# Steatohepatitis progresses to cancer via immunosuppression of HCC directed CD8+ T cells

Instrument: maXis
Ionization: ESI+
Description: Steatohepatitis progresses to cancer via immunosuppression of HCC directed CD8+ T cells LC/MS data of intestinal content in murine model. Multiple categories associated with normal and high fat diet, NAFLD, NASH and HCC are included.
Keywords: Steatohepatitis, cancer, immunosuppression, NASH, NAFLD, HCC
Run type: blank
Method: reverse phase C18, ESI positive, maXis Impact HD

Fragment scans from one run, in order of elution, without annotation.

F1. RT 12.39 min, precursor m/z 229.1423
# m/z|norm. int.
90.976|0.06
129.973|0.05
135.057|0.05
142.993|0.04
148.084|0.05
149.091|0.06
157.119|0.05
163.966|0.09
184.889|0.04
186.984|0.09
189.118|0.09
200.976|0.05
202.008|0.06
229.143|1.00

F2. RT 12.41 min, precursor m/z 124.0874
# m/z|norm. int.
107.060|0.01
124.088|1.00

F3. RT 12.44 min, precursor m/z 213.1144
# m/z|norm. int.
129.051|0.07
130.088|0.21
170.965|0.07
213.114|1.00

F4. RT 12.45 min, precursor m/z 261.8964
# m/z|norm. int.
80.947|0.48
90.980|0.54
120.987|0.38
123.118|0.70
129.132|0.40
151.094|0.54
153.993|0.58
176.119|0.44
189.006|0.38
232.143|0.48
233.899|0.36
238.877|0.44
260.163|0.82
261.895|1.00

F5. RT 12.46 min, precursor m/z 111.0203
# m/z|norm. int.
78.997|0.17
88.004|0.58
93.001|0.17
97.011|1.00
97.041|0.05
99.948|0.10
100.014|0.18
106.013|0.78
106.118|0.06
109.019|0.33
111.020|0.14

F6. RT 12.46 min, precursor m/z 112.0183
# m/z|norm. int.
79.996|0.11
88.003|0.55
88.037|0.07
88.092|0.13
89.002|0.14
97.009|1.00
98.009|0.32
99.006|0.22
100.010|0.31
101.013|0.18
106.014|0.93
107.012|0.33
109.019|0.38
110.016|0.33

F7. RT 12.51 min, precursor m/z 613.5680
# m/z|norm. int.
81.069|0.19
89.061|0.21
123.122|0.21
135.121|0.20
147.119|0.23
175.036|0.20
189.164|0.24
203.171|0.20
231.216|0.23
282.287|0.30
446.874|0.19
454.970|0.34
610.614|0.21
613.566|1.00

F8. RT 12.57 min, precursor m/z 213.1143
# m/z|norm. int.
119.060|0.08
126.054|0.05
130.088|0.16
132.067|0.06
173.094|0.03
197.158|0.06
213.115|1.00

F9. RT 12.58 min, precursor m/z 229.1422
# m/z|norm. int.
96.906|0.11
113.032|0.10
118.958|0.06
125.068|0.06
155.002|0.06
160.082|0.06
164.961|0.06
174.113|0.08
181.977|0.08
184.890|0.19
186.975|0.11
187.057|0.06
211.138|0.09
229.141|1.00

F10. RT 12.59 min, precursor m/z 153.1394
# m/z|norm. int.
135.931|0.03
153.139|1.00

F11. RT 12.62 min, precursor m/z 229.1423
# m/z|norm. int.
80.949|0.05
115.110|0.07
133.065|0.03
141.993|0.03
159.096|0.04
160.034|0.04
163.967|0.09
167.963|0.06
170.097|0.05
186.983|0.12
194.160|0.07
211.121|0.05
229.142|1.00

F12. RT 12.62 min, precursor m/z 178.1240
# m/z|norm. int.
119.047|0.06
119.065|0.04
135.926|0.14
136.928|0.13
137.077|0.07
178.126|1.00

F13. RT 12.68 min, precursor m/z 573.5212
# m/z|norm. int.
95.086|0.06
184.073|0.05
265.051|0.04
286.943|0.05
293.225|0.07
312.988|0.05
319.152|0.06
346.800|0.07
351.859|0.05
368.722|0.05
431.256|0.09
538.493|0.05
571.261|0.05
573.517|1.00

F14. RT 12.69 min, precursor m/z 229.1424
# m/z|norm. int.
120.976|0.03
156.979|0.03
161.990|0.02
181.972|0.04
184.886|0.11
186.978|0.09
200.165|0.03
202.109|0.04
211.128|0.03
213.192|0.03
229.140|1.00

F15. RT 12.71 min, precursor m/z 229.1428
# m/z|norm. int.
118.968|0.04
119.976|0.04
161.022|0.07
163.964|0.14
168.072|0.05
171.173|0.06
181.981|0.05
184.891|0.08
186.981|0.07
187.063|0.03
187.103|0.04
189.109|0.06
212.130|0.05
229.143|1.00

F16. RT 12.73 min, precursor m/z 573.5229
# m/z|norm. int.
97.097|0.05
101.071|0.08
115.964|0.04
158.020|0.04
285.180|0.05
324.195|0.03
462.876|0.04
473.470|0.04
531.519|0.05
566.929|0.03
569.463|0.04
570.423|0.04
571.466|0.05
573.523|1.00

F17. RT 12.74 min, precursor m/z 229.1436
# m/z|norm. int.
81.069|0.05
145.952|0.10
157.124|0.09
161.017|0.04
176.983|0.04
184.130|0.05
184.889|0.18
186.980|0.06
189.116|0.09
210.128|0.04
212.243|0.04
214.108|0.06
227.238|0.07
229.142|1.00

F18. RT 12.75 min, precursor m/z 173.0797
# m/z|norm. int.
101.110|0.06
119.968|0.05
123.108|0.05
130.059|0.06
173.080|1.00

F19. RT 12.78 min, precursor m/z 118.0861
# m/z|norm. int.
79.915|0.07
118.085|1.00

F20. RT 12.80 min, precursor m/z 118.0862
# m/z|norm. int.
76.933|0.06
118.086|1.00

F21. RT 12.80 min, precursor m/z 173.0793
# m/z|norm. int.
87.090|0.04
109.067|0.05
133.935|0.04
173.079|1.00

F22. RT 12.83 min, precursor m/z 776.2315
# m/z|norm. int.
184.074|0.40
223.066|0.44
225.051|0.33
285.012|0.37
299.065|0.67
355.070|0.78
356.067|0.21
371.100|1.00
372.104|0.55
373.104|0.24
445.123|0.39
446.120|0.25
503.102|0.20
772.622|0.20

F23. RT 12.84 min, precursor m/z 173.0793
# m/z|norm. int.
97.101|0.07
130.058|0.08
133.926|0.04
173.080|1.00

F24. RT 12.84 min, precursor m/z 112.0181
# m/z|norm. int.
79.000|0.19
86.056|0.08
88.003|0.23
89.002|0.19
97.009|1.00
97.986|0.11
98.008|0.27
100.014|0.47
101.013|0.09
105.095|0.07
106.013|0.52
107.012|0.36
109.020|0.80
112.017|0.11

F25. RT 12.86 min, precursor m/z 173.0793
# m/z|norm. int.
106.057|0.05
130.064|0.14
173.078|1.00

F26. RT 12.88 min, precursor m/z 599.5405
# m/z|norm. int.
115.994|0.04
158.968|0.07
190.905|0.03
193.083|0.07
263.918|0.04
362.925|0.06
394.915|0.03
492.503|0.04
553.801|0.05
559.139|0.04
567.816|0.04
579.643|0.03
597.516|0.10
599.539|1.00

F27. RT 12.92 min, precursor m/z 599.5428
# m/z|norm. int.
239.152|0.05
300.250|0.05
315.288|0.04
346.783|0.04
355.205|0.07
472.817|0.05
550.741|0.04
565.566|0.04
583.442|0.06
596.399|0.05
597.311|0.06
597.510|0.12
597.619|0.05
599.534|1.00

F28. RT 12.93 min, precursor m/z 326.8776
# m/z|norm. int.
207.130|0.12
215.882|0.14
243.879|0.33
245.880|0.27
253.906|0.15
254.906|0.13
260.871|0.16
261.894|1.00
263.897|0.13
266.036|0.17
279.904|0.29
281.907|0.14
284.909|0.13
305.687|0.12

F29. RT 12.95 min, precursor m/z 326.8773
# m/z|norm. int.
90.973|0.12
158.968|0.25
228.895|0.16
235.906|0.16
251.856|0.15
251.913|0.17
256.886|0.16
261.894|1.00
262.895|0.13
279.906|0.34
281.902|0.12
284.917|0.27
325.166|0.23
325.262|0.18

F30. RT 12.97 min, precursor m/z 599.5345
# m/z|norm. int.
97.099|0.04
209.032|0.03
226.954|0.03
252.878|0.03
254.831|0.04
294.937|0.04
384.200|0.03
427.750|0.05
430.926|0.05
513.139|0.04
542.359|0.04
597.520|0.23
597.905|0.03
599.541|1.00

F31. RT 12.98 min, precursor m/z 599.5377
# m/z|norm. int.
85.101|0.04
133.083|0.03
151.153|0.03
200.093|0.04
213.005|0.03
233.096|0.04
262.994|0.04
324.897|0.03
421.091|0.03
433.742|0.04
460.864|0.04
596.395|0.03
597.521|0.12
599.539|1.00

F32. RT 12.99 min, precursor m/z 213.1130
# m/z|norm. int.
130.084|0.10
145.056|0.14
153.046|0.09
172.085|0.12
194.119|0.10
198.116|0.05
213.114|1.00

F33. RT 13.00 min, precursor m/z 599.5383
# m/z|norm. int.
89.062|0.06
175.035|0.06
177.132|0.04
208.907|0.06
226.963|0.03
290.969|0.03
301.000|0.06
449.756|0.03
522.714|0.06
548.915|0.04
552.964|0.04
596.393|0.09
597.517|0.06
599.535|1.00

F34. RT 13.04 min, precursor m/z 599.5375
# m/z|norm. int.
80.947|0.03
97.102|0.04
196.974|0.04
226.961|0.05
256.108|0.04
282.277|0.04
371.215|0.05
464.478|0.04
465.762|0.04
468.288|0.04
597.331|0.04
597.520|0.06
597.678|0.05
599.537|1.00

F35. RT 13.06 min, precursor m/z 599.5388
# m/z|norm. int.
101.072|0.04
153.166|0.03
163.037|0.05
228.184|0.03
238.901|0.04
271.230|0.05
296.814|0.03
298.835|0.04
363.119|0.04
430.065|0.03
528.981|0.04
596.380|0.04
597.537|0.06
599.538|1.00

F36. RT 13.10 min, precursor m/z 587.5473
# m/z|norm. int.
80.948|0.03
121.103|0.04
151.044|0.03
184.887|0.03
201.125|0.03
322.227|0.04
331.959|0.03
420.892|0.03
460.775|0.03
466.065|0.03
564.036|0.03
573.550|0.04
585.448|0.03
587.549|1.00

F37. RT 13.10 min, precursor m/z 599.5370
# m/z|norm. int.
83.090|0.04
175.038|0.03
179.107|0.04
200.952|0.05
226.928|0.03
249.009|0.03
296.875|0.04
369.252|0.04
460.781|0.04
550.524|0.03
596.901|0.03
597.047|0.03
597.527|0.09
599.536|1.00

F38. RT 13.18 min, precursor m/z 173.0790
# m/z|norm. int.
130.060|0.12
139.990|0.08
149.943|0.07
173.079|1.00

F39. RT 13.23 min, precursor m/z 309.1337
# m/z|norm. int.
80.945|0.10
82.941|0.04
90.977|0.11
116.971|0.07
175.040|0.10
184.890|0.09
200.878|0.11
210.124|0.09
211.114|0.13
228.883|0.09
240.900|0.07
252.873|0.06
270.322|0.10
309.131|1.00

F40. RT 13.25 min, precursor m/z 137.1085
# m/z|norm. int.
80.951|0.11
110.099|0.17
134.986|0.19
137.107|1.00

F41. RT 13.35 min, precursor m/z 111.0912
# m/z|norm. int.
88.008|0.15
97.010|0.35
105.989|0.18
106.016|0.35
106.084|0.10
109.015|0.17
111.091|1.00

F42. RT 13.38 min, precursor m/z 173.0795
# m/z|norm. int.
130.060|0.18
171.068|0.03
173.079|1.00

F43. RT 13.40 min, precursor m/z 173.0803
# m/z|norm. int.
150.008|0.04
173.079|1.00

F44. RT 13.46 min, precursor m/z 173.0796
# m/z|norm. int.
140.012|0.09
144.069|0.07
144.103|0.07
173.080|1.00

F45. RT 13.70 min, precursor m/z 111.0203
# m/z|norm. int.
97.008|1.00
101.009|0.32
109.021|0.35

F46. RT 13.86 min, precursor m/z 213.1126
# m/z|norm. int.
130.085|0.06
131.088|0.11
146.083|0.09
154.106|0.10
170.195|0.08
198.082|0.11
213.114|1.00

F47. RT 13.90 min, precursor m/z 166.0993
# m/z|norm. int.
81.070|0.09
110.067|0.08
116.063|0.09
124.086|1.00
125.080|0.07
147.957|0.09
148.089|0.09
166.101|0.57

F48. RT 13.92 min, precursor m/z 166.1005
# m/z|norm. int.
107.059|0.17
108.078|0.09
121.040|0.11
124.089|0.23
125.084|0.10
137.086|0.09
140.084|0.12
148.085|0.36
166.098|1.00

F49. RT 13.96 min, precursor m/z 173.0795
# m/z|norm. int.
97.100|0.10
133.930|0.22
145.090|0.06
173.078|1.00

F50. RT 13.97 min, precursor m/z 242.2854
# m/z|norm. int.
90.977|0.64
107.967|0.41
158.963|0.54
159.089|0.82
174.940|1.00
175.034|0.54
176.037|0.36
184.894|0.64
193.043|0.82
202.125|0.64
213.152|0.56
233.900|0.41

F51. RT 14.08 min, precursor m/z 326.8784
# m/z|norm. int.
90.976|0.66
132.985|0.18
158.965|1.00
169.050|0.12
192.896|0.09
210.883|0.09
219.899|0.10
220.882|0.09
238.879|0.10
243.952|0.14
250.887|0.11
261.899|0.32
264.884|0.09
284.914|0.16

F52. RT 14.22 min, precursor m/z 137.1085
# m/z|norm. int.
80.944|0.09
95.022|0.09
117.981|0.05
121.080|0.11
123.070|0.11
137.108|1.00

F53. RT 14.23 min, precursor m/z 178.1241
# m/z|norm. int.
101.091|0.05
118.064|0.06
119.047|0.18
121.027|0.13
135.930|0.08
138.082|0.10
162.005|0.08
178.126|1.00

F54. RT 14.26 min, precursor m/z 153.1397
# m/z|norm. int.
112.089|0.04
153.139|1.00

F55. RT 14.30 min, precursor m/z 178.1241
# m/z|norm. int.
119.046|0.08
119.068|0.05
178.127|1.00

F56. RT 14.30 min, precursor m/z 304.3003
# m/z|norm. int.
90.976|0.09
91.055|0.15
160.063|0.05
191.910|0.10
212.240|0.10
218.195|0.10
223.033|0.11
246.122|0.11
251.912|0.14
252.162|0.10
257.058|0.12
302.315|0.06
304.304|1.00

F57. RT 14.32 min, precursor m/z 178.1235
# m/z|norm. int.
97.994|0.07
119.046|0.09
135.925|0.07
137.103|0.04
144.085|0.07
178.126|1.00

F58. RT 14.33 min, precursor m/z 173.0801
# m/z|norm. int.
130.062|0.06
151.930|0.05
157.071|0.07
157.124|0.07
173.082|1.00

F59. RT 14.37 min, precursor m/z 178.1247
# m/z|norm. int.
111.096|0.14
119.056|0.09
120.051|0.11
132.964|0.12
133.093|0.10
135.930|0.15
151.118|0.09
152.105|0.09
178.125|1.00

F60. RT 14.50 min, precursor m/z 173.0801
# m/z|norm. int.
130.061|0.06
138.900|0.03
148.978|0.04
158.087|0.06
173.079|1.00
